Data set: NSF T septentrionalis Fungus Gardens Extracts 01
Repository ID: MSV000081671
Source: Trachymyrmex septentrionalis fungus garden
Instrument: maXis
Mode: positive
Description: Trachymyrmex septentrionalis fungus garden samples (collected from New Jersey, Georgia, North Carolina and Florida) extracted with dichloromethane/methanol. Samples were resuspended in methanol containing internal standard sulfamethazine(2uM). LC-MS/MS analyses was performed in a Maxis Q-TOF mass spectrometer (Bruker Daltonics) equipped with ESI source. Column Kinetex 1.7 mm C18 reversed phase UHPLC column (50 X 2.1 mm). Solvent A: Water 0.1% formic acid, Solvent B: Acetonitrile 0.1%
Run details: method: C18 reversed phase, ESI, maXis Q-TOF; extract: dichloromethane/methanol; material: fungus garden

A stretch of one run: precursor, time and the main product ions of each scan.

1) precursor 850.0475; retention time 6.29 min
[175.114, 34];
[184.073, 149];
[191.182, 28];
[215.140, 28];
[478.302, 35];
[726.233, 28];
[807.999, 1000];
[808.992, 147];
[810.013, 35];
[847.548, 39]

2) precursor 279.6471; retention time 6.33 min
[184.077, 801];
[192.955, 674];
[210.969, 733];
[217.056, 359];
[228.979, 683];
[236.975, 318];
[240.099, 540];
[250.111, 1000];
[254.991, 374];
[273.018, 389]

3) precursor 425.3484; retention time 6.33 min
[175.121, 51];
[223.215, 65];
[236.087, 45];
[362.324, 69];
[365.312, 110];
[366.298, 451];
[367.306, 58];
[407.349, 60];
[408.318, 207];
[425.345, 1000]

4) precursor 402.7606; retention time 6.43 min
[184.073, 1000];
[210.152, 170];
[225.084, 107];
[228.172, 132];
[247.068, 135];
[271.171, 100];
[305.204, 104];
[327.185, 161];
[328.191, 100];
[387.193, 117]

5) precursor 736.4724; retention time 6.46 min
[184.073, 1000];
[184.125, 69];
[185.074, 64];
[227.027, 54];
[231.136, 67];
[527.349, 52];
[677.371, 131];
[686.435, 194];
[687.424, 69];
[688.448, 56]

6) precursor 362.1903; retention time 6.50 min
[184.077, 41];
[184.137, 51];
[244.114, 132];
[245.115, 49];
[246.126, 51];
[286.124, 37];
[287.106, 37];
[299.161, 49];
[359.252, 41];
[362.189, 1000]

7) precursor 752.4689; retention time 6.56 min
[184.074, 1000];
[225.135, 118];
[249.188, 131];
[250.147, 126];
[417.258, 147];
[564.190, 135];
[592.327, 269];
[686.452, 127];
[711.951, 208];
[713.951, 125]

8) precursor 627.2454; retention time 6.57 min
[333.143, 262];
[362.153, 299];
[549.213, 1000];
[550.214, 415];
[577.206, 236];
[607.256, 403];
[609.236, 897];
[610.238, 382];
[625.265, 981];
[627.251, 989]

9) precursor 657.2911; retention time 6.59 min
[319.228, 304];
[320.239, 288];
[362.233, 779];
[363.227, 443];
[533.224, 282];
[577.202, 358];
[639.278, 651];
[655.380, 313];
[655.407, 293];
[657.287, 1000]

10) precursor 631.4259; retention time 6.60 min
[189.162, 175];
[317.178, 288];
[335.190, 1000];
[336.196, 235];
[337.106, 173];
[337.215, 115];
[353.202, 486];
[354.206, 151];
[407.321, 145];
[598.836, 111]

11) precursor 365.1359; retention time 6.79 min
[243.180, 85];
[255.209, 76];
[257.981, 99];
[266.154, 112];
[284.321, 75];
[305.124, 87];
[330.314, 99];
[335.185, 108];
[339.222, 108];
[365.133, 1000]

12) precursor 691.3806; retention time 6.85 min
[184.073, 83];
[243.101, 29];
[349.236, 524];
[350.237, 82];
[361.239, 37];
[365.135, 1000];
[366.141, 188];
[367.141, 59];
[614.274, 49];
[688.314, 47]

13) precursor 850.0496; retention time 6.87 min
[184.073, 212];
[185.076, 63];
[299.259, 112];
[365.143, 86];
[507.307, 41];
[807.999, 1000];
[808.994, 193];
[847.459, 46];
[847.518, 55];
[848.463, 37]

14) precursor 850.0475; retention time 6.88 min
[184.074, 171];
[299.256, 74];
[365.138, 50];
[523.469, 34];
[541.271, 42];
[807.998, 1000];
[808.124, 43];
[809.002, 235];
[847.425, 63];
[847.501, 54]

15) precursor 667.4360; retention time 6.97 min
[296.168, 69];
[580.234, 71];
[582.242, 227];
[595.217, 241];
[596.213, 93];
[610.251, 85];
[637.236, 85];
[649.417, 72];
[665.402, 66];
[667.439, 1000]

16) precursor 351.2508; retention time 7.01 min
[185.136, 150];
[195.106, 131];
[206.195, 96];
[252.859, 160];
[255.204, 106];
[258.101, 103];
[261.102, 106];
[318.205, 164];
[323.246, 98];
[351.247, 1000]

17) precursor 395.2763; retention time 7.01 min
[183.110, 116];
[184.072, 329];
[207.117, 129];
[245.108, 119];
[270.209, 108];
[301.212, 106];
[318.150, 152];
[341.151, 133];
[376.873, 98];
[395.279, 1000]

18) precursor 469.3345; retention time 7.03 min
[189.162, 95];
[205.164, 64];
[217.161, 123];
[233.153, 188];
[235.169, 71];
[285.217, 68];
[405.310, 57];
[423.326, 337];
[424.323, 91];
[469.331, 1000]

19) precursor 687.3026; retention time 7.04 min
[177.125, 279];
[341.305, 312];
[598.240, 469];
[600.296, 687];
[601.294, 437];
[627.282, 519];
[628.287, 282];
[643.305, 295];
[669.302, 456];
[687.297, 1000]

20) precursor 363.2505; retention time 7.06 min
[240.189, 54];
[299.183, 99];
[309.174, 85];
[331.139, 91];
[347.183, 153];
[359.252, 52];
[361.228, 127];
[361.319, 1000]

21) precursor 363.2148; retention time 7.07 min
[176.082, 130];
[184.075, 179];
[186.086, 172];
[199.233, 168];
[209.011, 132];
[295.086, 105];
[307.261, 99];
[345.242, 183];
[361.292, 130];
[361.325, 1000]

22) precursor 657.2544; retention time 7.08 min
[543.193, 456];
[544.192, 284];
[553.246, 445];
[570.249, 1000];
[571.249, 223];
[597.236, 412];
[599.252, 498];
[639.243, 483];
[654.429, 275];
[657.249, 780]

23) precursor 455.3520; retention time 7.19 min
[199.123, 714];
[201.167, 836];
[203.182, 773];
[253.195, 1000];
[255.215, 836];
[269.304, 730];
[378.161, 688];
[409.348, 788];
[421.342, 947];
[455.349, 751]

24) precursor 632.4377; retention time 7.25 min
[199.151, 355];
[282.138, 598];
[283.123, 362];
[299.199, 334];
[300.147, 571];
[420.352, 1000];
[421.352, 636];
[533.421, 302];
[564.392, 417];
[630.393, 374]

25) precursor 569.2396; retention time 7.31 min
[255.210, 53];
[268.300, 93];
[277.105, 67];
[386.338, 58];
[510.228, 78];
[519.204, 62];
[537.214, 71];
[538.205, 62];
[567.334, 104];
[569.242, 1000]

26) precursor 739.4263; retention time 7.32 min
[184.074, 106];
[313.285, 59];
[385.346, 95];
[483.230, 47];
[549.493, 51];
[551.503, 157];
[552.507, 68];
[736.507, 48];
[737.500, 52];
[739.424, 1000]

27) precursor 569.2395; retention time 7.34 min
[177.126, 139];
[196.137, 113];
[263.060, 144];
[323.224, 117];
[372.719, 145];
[485.267, 151];
[520.207, 115];
[551.430, 162];
[567.389, 122];
[569.236, 1000]

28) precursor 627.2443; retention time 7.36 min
[390.177, 455];
[468.215, 397];
[540.237, 1000];
[541.237, 722];
[567.227, 489];
[568.233, 613];
[607.257, 681];
[608.253, 473];
[625.263, 786];
[627.240, 645]

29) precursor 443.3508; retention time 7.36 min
[187.153, 463];
[203.147, 495];
[218.051, 482];
[221.088, 477];
[283.264, 1000];
[284.276, 500];
[285.183, 523];
[344.301, 486];
[411.257, 468];
[422.360, 482]

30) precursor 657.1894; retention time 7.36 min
[535.226, 237];
[577.246, 224];
[595.164, 1000];
[595.256, 194];
[596.181, 403];
[597.173, 461];
[599.156, 500];
[626.160, 236];
[637.271, 205];
[654.296, 461]

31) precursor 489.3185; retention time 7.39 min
[175.144, 131];
[191.118, 167];
[199.150, 254];
[239.181, 153];
[286.175, 131];
[440.356, 167];
[471.308, 684];
[472.315, 136];
[487.363, 353];
[489.314, 1000]

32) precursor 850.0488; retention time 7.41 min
[184.071, 125];
[299.201, 37];
[299.260, 42];
[375.186, 41];
[385.341, 37];
[675.993, 36];
[807.996, 1000];
[809.000, 167];
[847.563, 38];
[848.547, 67]

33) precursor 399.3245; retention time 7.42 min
[184.095, 841];
[191.180, 1000];
[192.183, 913];
[195.138, 851];
[199.123, 588];
[203.182, 588];
[256.268, 665];
[290.218, 598];
[339.339, 1000];
[349.320, 696]

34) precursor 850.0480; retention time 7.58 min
[184.075, 306];
[185.075, 41];
[299.259, 100];
[333.159, 55];
[333.243, 52];
[523.470, 45];
[588.278, 44];
[808.002, 1000];
[809.005, 155];
[847.513, 82]

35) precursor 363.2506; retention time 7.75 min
[209.117, 149];
[213.163, 114];
[251.031, 109];
[272.017, 142];
[283.130, 127];
[306.285, 109];
[320.119, 124];
[337.137, 111];
[361.274, 118];
[363.255, 1000]

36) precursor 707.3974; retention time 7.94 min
[184.072, 19];
[345.063, 10];
[367.273, 11];
[374.669, 11];
[463.223, 9];
[537.485, 34];
[551.501, 40];
[705.375, 9];
[705.483, 12];
[707.398, 1000]

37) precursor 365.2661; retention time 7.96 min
[185.134, 107];
[203.176, 113];
[223.200, 134];
[228.158, 97];
[243.133, 124];
[258.109, 163];
[279.203, 87];
[322.315, 97];
[362.350, 108];
[365.267, 1000]

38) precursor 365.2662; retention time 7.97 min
[246.122, 108];
[250.071, 62];
[256.295, 87];
[261.063, 44];
[265.235, 46];
[266.142, 71];
[329.211, 89];
[332.221, 56];
[344.264, 38];
[365.267, 1000]

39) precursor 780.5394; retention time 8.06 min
[184.069, 261];
[277.219, 226];
[392.176, 313];
[467.371, 1000];
[468.372, 250];
[469.380, 217];
[521.422, 255];
[589.483, 654];
[590.488, 460];
[630.410, 645]

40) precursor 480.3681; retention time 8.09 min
[168.071, 163];
[203.141, 201];
[214.163, 179];
[227.142, 157];
[340.148, 209];
[400.323, 196];
[429.313, 212];
[477.336, 467];
[478.250, 1000];
[478.346, 219]

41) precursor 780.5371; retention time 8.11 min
[184.082, 280];
[220.169, 243];
[521.426, 511];
[589.485, 1000];
[590.483, 231];
[630.401, 859];
[631.420, 387];
[693.989, 319];
[747.536, 233];
[777.448, 275]

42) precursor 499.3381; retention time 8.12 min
[201.165, 249];
[203.181, 134];
[285.189, 158];
[385.309, 214];
[399.325, 189];
[400.320, 166];
[419.333, 274];
[485.327, 150];
[497.383, 156];
[499.335, 1000]

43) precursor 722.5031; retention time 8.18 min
[277.218, 194];
[299.264, 166];
[313.273, 193];
[467.370, 281];
[528.429, 325];
[542.440, 415];
[543.449, 191];
[551.502, 1000];
[552.514, 331];
[553.511, 184]

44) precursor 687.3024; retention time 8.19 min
[520.238, 214];
[600.291, 414];
[627.275, 636];
[637.271, 209];
[649.427, 507];
[650.441, 196];
[669.303, 349];
[685.452, 434];
[685.501, 207];
[687.304, 1000]

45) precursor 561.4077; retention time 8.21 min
[184.069, 366];
[212.160, 363];
[219.103, 294];
[261.258, 288];
[410.284, 349];
[503.243, 1000];
[540.469, 288];
[558.366, 320];
[559.354, 354];
[559.390, 487]

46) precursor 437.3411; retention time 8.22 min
[177.164, 487];
[187.150, 421];
[189.162, 643];
[201.163, 1000];
[203.179, 732];
[215.183, 615];
[253.192, 425];
[324.186, 542];
[391.333, 418];
[437.344, 638]

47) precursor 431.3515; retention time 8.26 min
[189.130, 693];
[189.164, 607];
[219.213, 908];
[227.187, 601];
[239.191, 589];
[283.242, 792];
[343.301, 1000];
[356.329, 601];
[369.352, 920];
[393.350, 632]

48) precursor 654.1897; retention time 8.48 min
[494.154, 117];
[496.148, 44];
[522.142, 73];
[539.241, 178];
[540.246, 60];
[594.169, 1000];
[595.170, 408];
[596.166, 448];
[597.164, 125];
[651.277, 52]

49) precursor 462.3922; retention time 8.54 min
[243.178, 221];
[269.185, 220];
[301.291, 259];
[355.226, 231];
[381.354, 843];
[399.365, 343];
[409.348, 326];
[426.375, 1000];
[427.368, 544];
[459.346, 200]

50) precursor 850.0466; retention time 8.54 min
[184.072, 86];
[299.257, 119];
[300.263, 49];
[404.314, 44];
[579.392, 39];
[789.466, 52];
[808.002, 1000];
[808.995, 128];
[847.496, 39];
[847.547, 74]

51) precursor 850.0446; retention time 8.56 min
[184.072, 143];
[293.151, 42];
[299.262, 139];
[571.471, 50];
[595.365, 42];
[789.468, 62];
[807.998, 1000];
[808.995, 102];
[847.474, 50];
[848.453, 52]

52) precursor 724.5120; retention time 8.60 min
[184.073, 505];
[264.229, 106];
[276.236, 141];
[299.256, 202];
[467.378, 209];
[537.484, 251];
[551.507, 1000];
[552.506, 512];
[553.515, 175];
[690.147, 144]

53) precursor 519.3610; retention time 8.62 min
[193.045, 113];
[194.133, 107];
[218.081, 100];
[245.142, 154];
[268.073, 96];
[313.279, 114];
[469.340, 108];
[501.353, 308];
[516.538, 121];
[519.367, 1000]

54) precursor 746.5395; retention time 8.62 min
[195.003, 241];
[260.236, 466];
[261.220, 150];
[294.239, 222];
[414.314, 227];
[514.458, 180];
[551.504, 160];
[566.480, 1000];
[567.485, 322];
[584.484, 158]

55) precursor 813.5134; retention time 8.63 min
[184.072, 189];
[335.261, 31];
[519.296, 76];
[520.291, 51];
[535.282, 66];
[536.284, 45];
[574.342, 30];
[629.467, 36];
[753.464, 30];
[813.512, 1000]

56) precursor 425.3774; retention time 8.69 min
[184.077, 349];
[187.150, 716];
[201.163, 361];
[213.170, 497];
[215.177, 690];
[229.197, 1000];
[245.229, 377];
[257.222, 351];
[407.369, 857];
[408.367, 544]

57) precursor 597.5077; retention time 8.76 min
[175.151, 475];
[193.162, 509];
[221.189, 342];
[223.144, 380];
[245.224, 1000];
[263.237, 840];
[281.245, 937];
[311.160, 365];
[595.252, 326];
[597.502, 636]

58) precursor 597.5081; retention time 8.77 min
[203.187, 214];
[219.208, 254];
[245.228, 690];
[246.230, 248];
[253.254, 220];
[263.240, 1000];
[281.246, 710];
[299.257, 327];
[595.262, 292];
[597.513, 608]

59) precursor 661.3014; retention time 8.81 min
[459.217, 166];
[473.233, 396];
[487.249, 263];
[515.247, 692];
[516.244, 233];
[547.271, 274];
[575.264, 1000];
[576.268, 462];
[601.278, 266];
[661.301, 584]

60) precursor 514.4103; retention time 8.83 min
[176.088, 434];
[197.041, 310];
[257.113, 276];
[340.258, 392];
[349.204, 296];
[496.402, 296];
[498.294, 304];
[512.334, 315];
[512.441, 335];
[514.406, 1000]
